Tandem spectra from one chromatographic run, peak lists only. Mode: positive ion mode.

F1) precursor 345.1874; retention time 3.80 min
mass	relative abundance
273.1665	1000
345.1872	591
274.1703	123

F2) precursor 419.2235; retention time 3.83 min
mass	relative abundance
347.2014	1000
419.2234	704
348.2060	129
181.0477	109
120.0804	102
163.0408	77
180.0988	74
329.1023	68
327.0977	61
201.0635	59
91.0559	57
130.0629	57
297.0610	56
349.2089	56
348.2819	56
417.2206	54
417.2697	54
161.0934	54
373.2142	53
389.1146	53
190.0493	52
251.1766	51
375.2255	50
364.2853	49
285.1663	48
231.1165	47
330.1346	47
350.0989	47
135.1134	45
293.2314	45
171.0892	44
195.0765	44
383.3317	44
229.0804	43
94.0648	42
333.0632	42

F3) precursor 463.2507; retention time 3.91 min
mass	relative abundance
391.2285	1000
463.2487	739
392.2302	199
333.1873	107
393.2289	101
192.0982	96
156.0775	81
120.0793	76
193.1219	68
450.1778	64
171.1132	60
268.1004	58
283.0988	57
162.0966	57
147.0950	56
367.1861	55
107.0856	54
150.0585	50
159.1135	50
302.1951	49
263.1691	48
133.0990	48
257.1080	48
205.0955	47
266.1370	47
173.0529	46
221.1366	46
363.1491	45
110.0699	45
159.0893	44
219.1046	44
300.1665	44
179.1413	43
227.0409	42
447.2284	42
461.2927	41

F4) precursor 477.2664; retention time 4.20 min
mass	relative abundance
405.2438	1000
477.2707	866
475.2777	309
406.2474	284
351.1829	140
109.1037	123
475.2374	97
116.0704	95
433.1652	87
315.1435	86
369.2016	85
235.1059	83
416.2447	81
387.0824	78
370.1950	77
239.0937	76
419.2083	72
105.0718	70
334.1754	70
414.1957	70
459.2814	70
251.0929	70
310.2133	69
271.0968	68
317.1562	68
271.1327	66
273.0986	65
347.1993	65
352.1865	65
211.0621	64
454.1585	64
208.0940	63
333.1748	62
335.1794	61
219.1223	61
170.0585	60

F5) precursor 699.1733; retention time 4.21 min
mass	relative abundance
387.0751	1000
369.0613	960
175.1097	299
187.1118	248
120.0786	244
409.1940	231
388.0745	222
219.0634	215
395.2047	202
522.1444	202
221.1249	191
407.6593	187
186.1192	185
225.0831	182
553.2222	182
575.2808	182
263.1324	178
147.1167	176
250.0813	176
90.0274	174
218.0700	174
259.7296	174
436.1364	174
593.7701	171
192.0661	169
226.1057	169
529.3738	169
338.1508	167
178.1369	165
517.1414	165
147.0814	163
244.1500	160
321.1396	160
342.1766	160
368.2187	160
109.0621	158

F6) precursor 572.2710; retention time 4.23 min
mass	relative abundance
572.2727	1000
177.0514	82
184.0749	79
116.0684	70
424.1797	58
302.0776	57
229.1575	54
326.1482	54
181.0487	52
395.1858	51
316.9846	49
137.0605	48
337.2538	48
346.1559	48
570.2236	48
439.1805	47
516.1608	47
250.1394	47
442.2897	46
104.1142	45
283.0351	45
569.3408	45
267.0500	44
206.1199	43
311.1659	43
125.0995	43
127.0414	43
391.0856	42
331.1703	42
352.1961	42
332.6844	41
493.2820	41
133.0256	41
147.1202	41
446.1909	41
136.0782	40

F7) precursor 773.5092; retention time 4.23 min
mass	relative abundance
773.5126	1000
357.2076	375
157.0959	364
270.1838	262
771.2436	207
421.1375	203
335.0761	198
136.0740	195
187.1077	187
229.1184	174
543.3098	170
282.1812	168
300.2332	165
659.3105	161
231.2005	159
272.1537	159
456.2772	159
245.1248	149
354.2436	145
399.2953	145
213.1585	140
303.1660	140
395.2320	139
397.1633	139
657.3789	139
341.2065	137
221.0845	134
544.3135	133
414.1876	131
110.0672	130
444.6720	127
369.0608	125
387.2284	124
207.1201	122
213.0847	121
608.8475	121

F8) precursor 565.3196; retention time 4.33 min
mass	relative abundance
565.3203	1000
493.2971	576
563.3495	252
259.1664	141
494.3041	114
259.1106	113
470.2861	108
116.0707	78
309.1923	74
311.1725	64
523.2124	61
293.0897	56
255.1112	55
213.1626	52
203.1397	51
137.0597	49
337.1054	48
319.1026	48
562.2838	47
547.7532	47
359.1846	46
359.0829	44
300.1148	43
323.1691	43
562.3369	41
93.0735	40
260.1644	39
355.1049	39
373.1501	38
157.0993	38
209.1161	38
216.1383	38
312.1053	38
426.2417	38
286.1776	37
321.1091	37

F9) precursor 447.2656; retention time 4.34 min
mass	relative abundance
375.2346	1000
376.2360	178
377.2430	101
445.2566	87
287.1598	83
213.1623	65
241.1512	63
112.0760	60
159.1161	59
134.0267	56
137.1312	52
351.1814	52
161.1305	51
131.0830	50
84.0416	47
124.0758	47
123.1163	45
275.1991	41

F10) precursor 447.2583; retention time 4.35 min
mass	relative abundance
375.2343	1000
447.2573	854
376.2362	216
445.2550	58
317.1879	52
377.2478	46
134.0252	44

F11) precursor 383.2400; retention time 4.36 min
mass	relative abundance
383.2408	1000
381.2555	461
131.0694	346
284.0663	261
119.0896	260
147.1143	231
241.1525	205
137.0575	186
313.2072	180
381.2242	180
147.0806	173
221.1043	173
209.1277	170
309.0729	168
135.0787	161
141.0772	161
265.0804	161
177.0534	156
227.0738	156
84.9608	148
259.1007	148
255.1736	147
232.0345	141
143.0914	138
290.9866	138
341.1698	138
213.1444	136
147.0444	134
184.0193	134
229.0763	133
269.1887	133
247.0873	131
310.1544	131
105.0688	129
263.1530	129
171.0762	127

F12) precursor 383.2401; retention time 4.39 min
mass	relative abundance
381.2178	1000
383.2387	605
381.2574	343
111.0538	323
143.0873	292
275.1741	268
116.0765	240
145.1090	235
247.0871	233
175.1407	223
285.1830	218
363.0569	218
161.0934	215
349.1827	215
185.1355	210
331.2117	208
187.1010	200
163.0805	193
191.1058	193
85.9605	190
173.0989	188
137.1149	185
303.1920	185
143.0010	182
124.0898	180
144.0767	180
180.1012	180
206.0029	180
232.0678	180
317.0892	180
154.0270	177
173.0581	177
146.1056	175
85.0158	172
341.1808	172
133.0646	170

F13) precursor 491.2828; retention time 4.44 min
mass	relative abundance
491.2819	1000
419.2605	855
420.2651	193
421.2647	57
351.1830	51
489.3154	49
333.1695	40
265.1580	36

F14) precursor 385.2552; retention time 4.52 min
mass	relative abundance
385.2536	1000
383.2395	188
143.0825	107
295.1508	96
182.1111	95
107.0864	93
167.0851	90
206.1199	87
338.1069	82
281.0861	81
383.3130	81
97.0990	80
211.1520	80
145.0994	78
337.0835	76
255.0461	74
245.1521	70
354.1762	70
369.1619	67
284.1179	66
160.1309	64
97.0652	64
140.0519	61
141.0809	61
125.0083	61
91.0564	60
244.0848	59
247.0880	59
255.0211	59
289.2036	59
219.1343	58
236.9875	58
93.0725	57
271.0510	56
123.0975	55
229.0215	55

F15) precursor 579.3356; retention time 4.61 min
mass	relative abundance
579.3338	1000
507.3146	546
577.3364	212
508.3130	193
387.1798	169
355.2631	162
187.1445	134
137.0940	127
377.2731	106
147.9885	105
281.1487	105
334.1162	103
209.1277	100
351.1845	98
577.2919	98
169.1317	96
88.0447	93
366.1165	92
465.0904	89
529.3694	89
421.0331	87
177.0527	86
154.0893	85
434.3175	85
369.6549	83
576.3372	83
120.0821	81
137.0544	81
334.1562	81
421.1478	81
501.9875	80
531.5213	80
171.0849	79
478.2390	79
133.0669	78
156.0096	78

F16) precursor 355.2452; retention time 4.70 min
mass	relative abundance
355.2436	1000
159.1128	97
121.0986	94
213.1608	75
169.1017	73
211.1472	70
145.1000	68
187.1429	66
200.1981	62
131.0856	59
133.0980	59
171.1248	56
107.0841	56
147.1171	54
161.0940	53
117.0702	52
163.1474	50
193.1192	47
148.1118	45
157.1002	45
257.1474	44
107.0474	44
290.1021	44
111.0433	43
143.0834	43
199.1478	43
105.0678	42
201.2038	41
81.0723	40
218.1258	40
101.0631	39
218.0671	39
130.0458	39
207.0943	37
132.0827	37
201.1621	37

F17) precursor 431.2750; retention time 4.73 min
mass	relative abundance
431.2749	1000
429.2589	276
107.0874	197
413.3046	177
171.1170	143
199.1456	142
145.1040	140
146.0255	138
241.1956	132
131.0809	129
159.1206	126
185.1309	123
227.1764	118
95.0845	117
147.1177	111
237.0854	104
372.1818	103
105.0711	102
142.0719	102
169.1025	101
369.1989	100
295.2333	99
371.2097	98
119.0854	96
109.1004	95
120.0792	93
351.1765	93
407.1563	92
144.0878	86
173.1315	86
135.1388	86
274.1812	86
133.1006	85
135.0810	85
187.1443	85
331.2160	85

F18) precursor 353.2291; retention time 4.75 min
mass	relative abundance
353.2269	1000
351.2105	470
119.0813	248
159.1169	224
171.1157	214
195.1312	211
297.1867	197
173.1365	194
141.0700	192
145.1002	192
235.1359	188
287.1165	188
333.1973	188
223.1010	186
236.1282	182
95.0506	180
251.0914	180
213.1614	179
117.0737	177
298.0004	177
185.1315	164
230.1516	160
105.0766	158
143.0366	154
229.0552	150
242.1494	150
163.1537	148
239.1714	148
149.0083	145
136.0531	143
265.1205	143
199.0856	139
294.2366	137
109.0289	135
114.0337	135
123.0887	135

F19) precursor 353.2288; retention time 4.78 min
mass	relative abundance
353.2252	1000
121.1016	354
213.1665	279
145.1050	272
185.1304	249
133.1005	217
147.1177	202
107.0826	200
143.0890	195
149.0981	192
199.1469	191
148.1238	188
239.1345	188
159.1129	182
157.0995	178
245.1574	177
171.1143	175
253.1400	175
175.1065	169
110.9763	168
135.1142	166
153.0933	165
200.2000	163
196.0706	160
320.2475	158
119.0860	157
131.0847	155
189.1623	155
229.1605	155
351.2078	152
196.1151	151
176.0838	146
337.2576	145
254.1977	143
266.0373	143
158.1070	141

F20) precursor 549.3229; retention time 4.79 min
mass	relative abundance
549.3232	1000
477.3010	562
478.3066	116
547.3586	100
479.3035	52
529.3456	34
88.0745	33
120.0791	31
455.3166	29
116.0721	28
355.2582	28
447.2304	27
531.2864	26
227.1576	25
491.3146	25
177.0548	25

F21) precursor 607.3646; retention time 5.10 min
mass	relative abundance
607.3631	1000
535.3436	331
536.3459	102
568.2269	45
162.0548	35
279.2308	31
290.1533	31
550.3655	30
571.3110	29
485.2525	28
537.5836	28
349.1324	26
163.0725	25
121.1051	25
487.2731	25
191.1031	24
507.6151	24
448.2382	23
277.2226	23
175.1471	23
153.1056	22
385.1966	22
472.2948	22
84.0398	22
419.1586	22
605.2856	22
538.0446	21
481.2671	21
79.0552	21
159.0661	21
161.0605	21
482.2422	21
505.2683	21
445.1646	20
468.6727	20
147.0434	20

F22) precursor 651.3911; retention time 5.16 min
mass	relative abundance
651.3910	1000
337.2317	215
579.3649	202
487.2743	161
567.2287	126
580.3769	83
568.2324	83
649.3906	77
585.2344	69
586.2427	66
469.2587	58
581.3655	57
493.1882	50
177.0521	48
413.2478	46
569.2360	45
162.0603	45
353.1866	41
341.1807	38
457.0821	37
144.0823	37
385.2281	37
408.7598	37
389.2635	36
470.3138	35
501.2259	35
645.8745	35
587.2581	34
158.0748	34
236.1478	34
510.2566	34
560.1521	34
604.1182	34
274.1593	33
571.2159	33
125.0683	33

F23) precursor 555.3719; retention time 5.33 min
mass	relative abundance
455.3112	1000
131.0703	665
456.3126	565
355.2605	200
277.0910	176
103.0758	165
457.3233	163
166.0884	131
132.0748	126
109.0995	115
142.9407	107
239.1776	105
182.0934	103
279.2186	100
481.2476	97
553.3300	97
553.2620	93
87.0458	90
261.1872	90
501.1547	90
357.2700	89
512.3346	87
523.3492	87
59.0505	86
171.1178	86
123.0828	85
228.2886	84
503.3354	83
454.3051	82
230.1627	78
466.0253	78
101.0638	75
286.0464	73
99.0831	72
110.0693	72
221.1545	72

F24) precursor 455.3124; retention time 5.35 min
mass	relative abundance
455.3117	1000
335.1868	340
121.1008	268
147.1150	263
317.1765	245
189.1275	229
135.1116	218
159.1154	211
349.2464	197
107.0870	195
200.1502	192
150.0877	187
453.2516	153
149.0963	147
107.0494	144
127.8920	144
309.1397	140
203.1414	139
354.1238	132
146.1153	131
161.1351	131
351.1881	131
81.0723	129
102.0354	124
195.1170	124
267.1588	124
376.3005	124
165.0950	123
172.1205	123
212.0415	123
139.8896	121
372.3006	121
201.1116	119
416.2762	119
162.0984	118
170.0966	116

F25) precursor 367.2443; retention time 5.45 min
mass	relative abundance
367.2430	1000
365.2250	117
194.9115	102
173.1312	88
303.0872	75
335.3125	75
178.0598	69
81.0722	66
241.1305	65
129.1021	61
157.0987	61
179.1066	61
96.9947	61
230.9353	60
285.2567	59
120.9214	57
310.0976	57
255.1397	56
298.1445	56
174.0951	56
334.2249	54
223.0891	53
225.1068	53
234.0677	53
249.1170	53
264.1212	53
341.2393	53
147.0431	52
301.1556	52
135.1122	51
175.1091	51
219.0162	51
267.1961	51
105.0819	51
121.0635	51
155.0698	51

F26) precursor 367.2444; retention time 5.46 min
mass	relative abundance
367.2439	1000
365.2650	223
105.0697	145
163.0792	123
195.1059	123
334.3098	107
282.0271	104
345.1173	103
184.1810	100
171.0840	98
211.0842	97
93.0725	94
135.1249	90
152.0620	88
330.8572	88
256.2969	87
264.0179	87
131.0907	84
221.1692	84
269.1397	84
219.0684	83
283.2057	83
195.0753	82
202.9413	81
224.9279	80
159.1137	79
214.1714	79
289.1176	79
226.1430	78
54.0162	76
260.9966	76
106.9795	75
214.9926	75
295.0359	75
315.0075	75
95.0971	74

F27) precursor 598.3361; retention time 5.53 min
mass	relative abundance
162.0549	1000
190.0494	473
208.0597	427
146.0599	174
163.0586	129
355.2606	106
209.0649	98
180.1036	96
191.0517	70
337.2527	59
147.1170	57
205.0915	56
147.0662	52
389.2672	43
164.0595	41

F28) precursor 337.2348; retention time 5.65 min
mass	relative abundance
337.2334	1000
149.0961	69
107.0844	65
335.2188	59
249.1046	58
335.1791	58
131.0895	58
91.0538	49
96.0942	49
249.1391	49
93.0744	45
319.2068	45
232.0898	44
151.0683	43
227.1487	43
103.0560	42
171.1188	41
228.0616	39
133.0417	39
193.1311	38
144.0680	38
189.0530	38
206.1142	38
268.9017	38
273.1596	38
335.2726	38
97.9938	37
159.1198	37
224.1475	37
105.0722	37
110.0672	37
241.0852	37
284.9414	37
308.1978	36
313.1685	36
173.0842	36

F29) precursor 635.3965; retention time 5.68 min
mass	relative abundance
635.3966	1000
563.3758	270
564.3792	75
565.3822	19

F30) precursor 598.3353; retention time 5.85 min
mass	relative abundance
162.0546	1000
208.0600	643
190.0490	497
355.2613	446
209.0631	108
163.0582	104
356.2654	80
191.0530	55
245.1536	42

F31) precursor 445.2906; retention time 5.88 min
mass	relative abundance
445.2917	1000
151.0733	253
199.1536	205
159.1133	180
191.1070	179
135.1157	150
429.2651	141
150.0995	136
149.0988	121
145.1020	120
186.1369	117
213.1621	114
430.2307	111
238.2041	110
443.3140	108
425.3336	107
144.0962	104
123.0792	103
157.1027	102
429.2295	102
355.2508	99
443.2812	98
427.2106	97
147.0812	95
433.2228	94
171.1205	91
192.1075	89
282.0245	89
162.1372	88
205.1212	88
107.0869	86
324.3591	86
361.8572	86
390.2282	86
166.9053	85
287.2186	85

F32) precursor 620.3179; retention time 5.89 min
mass	relative abundance
230.0417	1000
540.0041	729
620.3173	589
477.9886	270
413.2646	258
558.0169	247
475.9911	200
455.9849	148
413.9754	141
393.9691	141
415.9696	126
231.0444	113
331.9533	98
351.9590	95
414.2661	83
541.0067	81
289.9420	78
291.9372	73
457.9850	60
125.9904	59
248.9763	42
373.9598	42

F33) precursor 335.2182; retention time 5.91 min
mass	relative abundance
151.0754	1000
335.2157	690
119.0835	355
152.0743	281
249.1454	266
213.1573	264
220.0267	233
176.1129	216
123.1196	194
303.1186	194
187.1146	187
149.0545	185
205.0627	177
195.0671	173
232.0073	173
240.1379	170
121.1096	168
236.1681	168
169.0464	166
169.0826	166
95.0894	163
147.0594	163
280.9955	163
203.0519	161
294.2376	161
187.1499	158
211.0795	158
307.0806	158
133.1059	156
215.1064	156
142.0162	153
243.0610	153
277.1398	153
105.0656	151
161.0303	151
123.0116	149

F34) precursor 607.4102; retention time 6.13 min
mass	relative abundance
357.2767	1000
447.2419	689
358.2798	397
429.2302	385
449.2582	334
431.2439	244
448.2444	216
411.2590	207
465.2521	190
410.2562	173
321.2548	163
275.1996	162
402.2602	150
450.2570	149
401.7520	133
401.2495	125
161.1294	122
247.1721	117
337.2492	117
430.2307	113
435.2456	112
339.2651	109
605.3397	106
165.0893	104
147.1142	103
199.1493	102
243.2129	99
301.1548	91
355.2626	87
579.2191	87
101.0598	84
605.3767	83
195.1373	81
481.7296	81
119.0889	77
274.1528	77

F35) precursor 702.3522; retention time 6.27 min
mass	relative abundance
702.3527	1000
644.0160	377
107.0860	252
498.1577	143
355.2664	141
335.1261	106
256.1410	96
110.1089	92
594.2207	92
532.7915	90
309.1183	88
386.2415	88
429.2060	86
206.1000	85
387.2150	84
427.2314	84
520.5240	83
537.2887	83
550.7723	83
595.4523	83
686.4108	83
700.4067	81
431.2117	80
105.0351	79
252.1889	79
389.1667	79
393.0656	79
490.8083	79
548.5165	79
143.0818	78
190.1041	78
324.1478	78
407.2861	78
155.0377	77
640.0223	77
640.4398	77

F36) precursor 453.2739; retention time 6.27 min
mass	relative abundance
415.2802	1000
357.2736	470
453.2768	437
451.3515	303
161.1290	272
282.2778	269
147.1161	267
175.1454	254
433.2822	235
283.2829	230
430.2366	210
105.0696	203
432.2372	195
149.0933	188
121.1030	183
447.2448	179
432.2671	169
413.2294	164
431.2461	164
437.3398	159
414.2424	152
171.1140	144
337.2506	142
143.0937	139
367.2110	134
451.4047	132
201.1616	130
127.0705	129
418.7395	129
311.0577	125
356.7737	125
80.0570	124
205.1535	124
239.1755	124
135.1200	122
194.1186	122

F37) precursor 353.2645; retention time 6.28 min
mass	relative abundance
353.2620	1000
119.0868	619
91.0541	425
147.1163	408
133.0986	400
183.1197	384
105.0709	378
225.1607	354
201.1622	304
171.1152	285
215.1792	271
337.2412	271
200.1531	258
96.1001	230
111.1167	230
247.1697	227
95.0837	225
103.0601	222
173.1601	222
269.1039	222
107.0831	216
160.1310	214
93.0714	211
149.9538	211
151.0757	205
177.1142	205
145.0719	203
214.1686	203
165.0894	200
261.1606	200
207.0086	197
243.9513	197
245.0673	197
316.9547	197
320.2405	197
99.0613	195

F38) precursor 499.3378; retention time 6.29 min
mass	relative abundance
499.3373	1000
497.7971	149
497.3112	142
481.3375	88
433.2767	73
431.2410	64
190.1671	60
484.3730	57
424.8409	55
275.2035	55
106.0645	54
263.1336	50
367.2001	50
447.2392	49
472.2906	49
149.0984	48
485.3580	47
91.0526	47
461.2859	47
112.0827	44
342.6770	43
331.1540	43
361.1655	41
481.0797	41
259.1565	40
466.2573	40
496.3045	39
125.1375	38
434.2578	38
442.7752	38
155.0402	38
185.1241	38
210.1216	37
241.0753	37
253.1433	37
398.2378	37

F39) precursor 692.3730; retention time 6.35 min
mass	relative abundance
692.3719	1000
145.1007	85
606.3906	79
336.1771	72
647.3513	71
314.1650	70
366.1526	66
606.9034	64
354.1813	61
105.0677	58
240.1041	58
579.2963	58
437.1835	57
317.2133	55
331.1866	55
149.1322	52
247.1475	51
300.1770	51
607.4214	50
140.9852	50
317.1354	50
502.6693	50
534.2566	50
641.4165	50
109.1079	49
487.2783	49
549.3148	49
126.9855	48
441.2999	48
620.3984	48
116.0722	47
405.0067	47
509.0542	47
518.7659	47
527.0029	47
529.0997	47

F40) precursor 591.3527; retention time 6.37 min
mass	relative abundance
335.2068	1000
222.1268	918
336.2141	314
503.8163	258
503.3151	229
188.1419	203
363.2023	163
329.2097	127
116.0737	124
364.2108	121
250.1227	116
374.7060	112
337.2161	111
362.8602	110
120.0779	99
380.8496	99
374.2444	98
132.0736	97
487.9764	96
504.3259	93
267.1802	92
422.7973	92
486.6642	92
86.0933	90
175.1777	90
449.1524	90
149.0928	89
301.1571	89
325.1797	89
413.1690	89
229.1516	88
445.6539	88
205.1081	87
353.3688	87
381.3502	87
190.0439	85

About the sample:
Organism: Mus musculus
MS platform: maXis
Study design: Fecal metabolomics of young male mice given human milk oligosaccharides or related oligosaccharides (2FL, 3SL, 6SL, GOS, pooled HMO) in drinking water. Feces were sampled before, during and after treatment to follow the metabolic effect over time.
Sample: time: day of treatment: d7; treatment stage: Treatment; treatment: 3SL in drinking water; method: C18 reverse phase, positive ESI LC-MS/MS; material: feces
Keywords: Metabolomics
